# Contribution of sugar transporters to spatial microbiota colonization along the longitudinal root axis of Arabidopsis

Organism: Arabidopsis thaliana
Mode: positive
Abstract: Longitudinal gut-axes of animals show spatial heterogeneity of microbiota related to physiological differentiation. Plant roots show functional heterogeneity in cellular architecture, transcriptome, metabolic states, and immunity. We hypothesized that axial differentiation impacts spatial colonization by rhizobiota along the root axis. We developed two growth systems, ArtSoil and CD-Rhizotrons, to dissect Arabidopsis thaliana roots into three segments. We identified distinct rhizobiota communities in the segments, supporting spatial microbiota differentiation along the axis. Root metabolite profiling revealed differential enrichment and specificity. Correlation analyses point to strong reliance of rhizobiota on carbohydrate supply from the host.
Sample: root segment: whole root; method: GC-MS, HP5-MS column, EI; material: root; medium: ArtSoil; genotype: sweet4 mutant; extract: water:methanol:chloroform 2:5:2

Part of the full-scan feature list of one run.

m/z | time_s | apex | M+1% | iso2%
85.1 | 330 | 2.1e4 | - | -
113.0 | 335 | 3.8e4 | 10 | -
281.0 | 338 | 3.4e4 | 27 | 20
71.1 | 345 | 3.4e4 | - | -
102.1 | 348 | 3.9e4 | - | -
131.1 | 352 | 5.8e4 | 14 | -
152.0 | 356 | 2.5e5 | 13 | 4
166.1 | 356 | 3.6e4 | - | -
167.0 | 356 | 3.1e4 | 20 | 5
207.0 | 358 | 2.1e5 | 21 | 13
295.1 | 358 | 6.6e4 | 32 | 16
71.1 | 368 | 4.9e4 | - | -
85.1 | 368 | 4.0e4 | - | -
207.0 | 370 | 3.1e5 | 22 | 12
295.1 | 370 | 9.2e4 | 32 | 19
199.0 | 371 | 6.0e4 | 13 | 5
184.0 | 371 | 5.0e4 | 13 | 5
73.1 | 373 | 1.5e5 | 10 | -
117.1 | 373 | 1.4e5 | 13 | 5
191.1 | 373 | 3.8e4 | - | -
190.1 | 373 | 3.7e4 | - | -
149.0 | 373 | 2.6e4 | 11 | 7
173.1 | 379 | 2.9e4 | 14 | 6
201.1 | 397 | 5.1e4 | 18 | 5
71.1 | 398 | 2.8e4 | - | -
105.0 | 399 | 2.7e4 | 13 | -
187.1 | 401 | 3.8e4 | 17 | 6
103.0 | 401 | 2.9e4 | 13 | -
116.1 | 401 | 2.6e5 | 12 | 5
102.1 | 412 | 6.1e4 | - | -
83.1 | 413 | 3.6e4 | 10 | -
169.1 | 413 | 4.2e4 | 13 | 2
154.1 | 413 | 4.1e4 | - | -
97.1 | 413 | 3.6e4 | 11 | -
281.0 | 415 | 5.1e4 | 28 | 17
228.0 | 416 | 2.3e4 | 15 | 5
169.1 | 417 | 4.0e4 | 12 | -
83.1 | 417 | 3.9e4 | - | -
154.1 | 417 | 3.6e4 | 12 | -
97.1 | 417 | 3.3e4 | 14 | -
84.1 | 420 | 7.4e4 | 10 | -
265.1 | 420 | 5.6e4 | 18 | 7
226.1 | 420 | 4.2e4 | 15 | 5
183.1 | 420 | 3.7e4 | - | -
152.0 | 425 | 7.0e4 | 15 | 5
167.1 | 425 | 2.5e4 | 16 | 6
147.1 | 428 | 2.9e6 | 17 | 8
73.1 | 428 | 1.7e6 | 10 | 10
133.0 | 428 | 9.9e5 | 17 | 8
220.1 | 428 | 7.6e5 | 19 | 9
235.1 | 428 | 7.4e5 | 20 | 9
146.1 | 428 | 4.0e5 | - | -
160.0 | 428 | 2.5e5 | 17 | 25
86.0 | 428 | 2.2e5 | 13 | 15
72.1 | 428 | 1.8e5 | - | -
131.0 | 428 | 1.7e5 | - | -
100.0 | 428 | 1.7e5 | 12 | 22
89.0 | 428 | 1.7e5 | 10 | 5
103.0 | 428 | 1.4e5 | 14 | 15
205.1 | 428 | 1.3e5 | 19 | 10
190.1 | 428 | 1.2e5 | 19 | 8
174.0 | 428 | 8.4e4 | - | -
117.0 | 428 | 6.5e4 | - | -
132.0 | 428 | 6.2e4 | - | -
119.0 | 428 | 5.3e4 | 14 | 8
163.0 | 428 | 5.3e4 | 20 | 10
70.0 | 428 | 4.0e4 | - | -
130.0 | 428 | 3.6e4 | - | -
115.0 | 428 | 2.8e4 | - | -
118.0 | 428 | 2.4e4 | - | -
66.0 | 428 | 2.3e4 | - | -
355.1 | 429 | 4.4e4 | 37 | 23
267.0 | 429 | 3.7e4 | 25 | 18
155.0 | 429 | 8.9e4 | 14 | 9
142.0 | 430 | 2.4e4 | - | -
71.1 | 433 | 2.9e4 | - | -
180.1 | 448 | 7.3e4 | 17 | 5
165.0 | 448 | 2.5e4 | 15 | 6
281.0 | 451 | 1.2e5 | 29 | 20
369.1 | 451 | 4.7e4 | 40 | 25
241.0 | 454 | 1.7e5 | 16 | 9
163.0 | 454 | 2.5e4 | 15 | 14
132.1 | 461 | 4.8e5 | 12 | -
73.1 | 461 | 3.0e5 | 10 | -
89.0 | 461 | 6.1e4 | 11 | 6
211.0 | 461 | 2.6e4 | 14 | 10
71.1 | 464 | 1.1e5 | - | -
85.1 | 464 | 7.2e4 | 8 | -
70.1 | 464 | 2.3e4 | - | -
228.1 | 476 | 2.3e5 | 13 | 5
73.1 | 476 | 1.6e5 | 9 | -
184.0 | 476 | 1.0e5 | 12 | 4
134.0 | 476 | 7.4e4 | 11 | 23
110.0 | 476 | 6.0e4 | 4 | -
281.0 | 478 | 3.2e4 | 29 | 19
144.1 | 480 | 1.1e5 | 14 | 6
218.1 | 480 | 2.7e4 | 21 | 11
281.0 | 490 | 8.0e4 | 27 | 18
369.1 | 490 | 2.8e4 | 39 | 23
148.1 | 491 | 3.4e4 | - | -
189.1 | 491 | 8.3e4 | 20 | 9
171.1 | 491 | 7.8e4 | 17 | 16
73.1 | 497 | 9.5e4 | 10 | -
180.1 | 497 | 3.1e4 | 15 | 5
116.1 | 497 | 2.3e4 | - | -
131.1 | 497 | 5.8e4 | 14 | 12
117.1 | 497 | 5.2e4 | 14 | 11
179.0 | 499 | 5.2e4 | - | -
105.0 | 499 | 2.7e4 | - | -
135.0 | 499 | 2.5e4 | 19 | 7
110.0 | 500 | 2.1e4 | 6 | 10
175.1 | 505 | 4.3e5 | 15 | 1
190.2 | 505 | 8.0e4 | 17 | 1
132.1 | 507 | 3.1e4 | - | -
116.0 | 507 | 2.6e4 | - | -
85.1 | 507 | 2.2e4 | 13 | -
117.0 | 508 | 2.1e4 | - | -
201.1 | 508 | 3.3e4 | 16 | 6
131.1 | 510 | 2.5e4 | - | -
84.1 | 511 | 4.8e4 | - | -
174.1 | 514 | 5.7e5 | 18 | 8
73.1 | 514 | 1.2e5 | 9 | -
100.1 | 514 | 6.1e4 | 13 | 8
86.0 | 514 | 5.0e4 | 13 | 5
133.0 | 514 | 2.3e4 | - | -
158.1 | 517 | 2.4e4 | 16 | 6
71.1 | 518 | 4.0e4 | - | -
85.1 | 518 | 3.1e4 | 10 | -
218.1 | 519 | 2.9e4 | - | -
299.1 | 519 | 8.4e6 | - | -
205.1 | 519 | 1.9e5 | 24 | -
117.0 | 519 | 7.5e4 | 16 | -
103.0 | 519 | 6.5e4 | - | -
300.1 | 520 | 3.5e6 | - | -
301.1 | 520 | 2.0e6 | 17 | 5
73.1 | 520 | 1.7e6 | 9 | 7
283.0 | 520 | 8.2e5 | 24 | 15
207.0 | 520 | 6.7e5 | 20 | 17
133.0 | 520 | 4.9e5 | 17 | -
147.1 | 520 | 4.8e5 | 17 | 10
193.0 | 520 | 4.7e5 | 19 | 21
191.0 | 520 | 3.7e5 | 21 | -
211.0 | 520 | 3.3e5 | 15 | 8
225.0 | 520 | 3.1e5 | 18 | -
135.0 | 520 | 1.8e5 | 12 | -
131.0 | 520 | 1.4e5 | - | -
189.0 | 520 | 1.1e5 | - | -
227.0 | 520 | 1.0e5 | 15 | 7
151.0 | 520 | 9.8e4 | 11 | 13
115.0 | 520 | 6.9e4 | - | -
181.0 | 520 | 6.6e4 | 14 | 24
119.0 | 520 | 6.5e4 | - | -
137.0 | 520 | 5.5e4 | 11 | 9
177.0 | 520 | 5.4e4 | - | -
179.0 | 520 | 5.3e4 | 23 | -
121.0 | 520 | 4.4e4 | 12 | 28
165.0 | 520 | 4.4e4 | 21 | -
253.0 | 520 | 4.4e4 | 22 | -
267.0 | 520 | 4.2e4 | 27 | -
77.0 | 520 | 3.7e4 | - | -
255.0 | 520 | 3.5e4 | 22 | 11
105.0 | 520 | 3.1e4 | - | -
190.0 | 520 | 2.7e4 | - | -
132.1 | 520 | 2.7e4 | - | -
163.0 | 520 | 2.5e4 | - | -
167.0 | 520 | 2.4e4 | 13 | 14
314.1 | 520 | 2.7e6 | 26 | 15
269.0 | 520 | 1.0e5 | 23 | 13
221.1 | 520 | 8.9e4 | 25 | 21
173.0 | 524 | 3.3e4 | 13 | -
131.0 | 524 | 2.8e4 | 14 | -
180.0 | 530 | 2.4e4 | 16 | 7
174.1 | 541 | 8.2e4 | 20 | 9
147.1 | 542 | 4.0e5 | 15 | 9
73.1 | 542 | 1.0e5 | 10 | -
247.1 | 542 | 5.4e4 | - | -
341.0 | 546 | 6.5e4 | 31 | 24
429.1 | 546 | 3.0e4 | 46 | 30
73.1 | 557 | 4.4e4 | - | -
189.1 | 557 | 2.6e4 | - | -
292.1 | 557 | 2.2e4 | 28 | 15
184.0 | 560 | 2.8e4 | 13 | 7
245.1 | 563 | 4.3e4 | 22 | 9
73.1 | 571 | 5.2e4 | 10 | -
215.1 | 571 | 4.1e4 | 18 | -
145.1 | 571 | 3.9e5 | 10 | -
115.1 | 571 | 3.8e5 | 9 | 8
97.1 | 571 | 3.4e5 | 9 | 4
127.1 | 571 | 2.1e5 | - | -
129.1 | 571 | 1.5e5 | 12 | 16
69.1 | 571 | 1.1e5 | - | -
111.1 | 571 | 8.0e4 | 10 | -
128.1 | 571 | 7.5e4 | - | -
109.1 | 571 | 7.1e4 | - | -
72.1 | 571 | 4.9e4 | - | -
71.1 | 571 | 4.5e4 | - | -
83.1 | 571 | 3.3e4 | - | -
87.1 | 571 | 3.1e4 | 9 | 19
201.2 | 571 | 2.6e4 | 14 | 3
85.1 | 571 | 2.5e4 | - | -
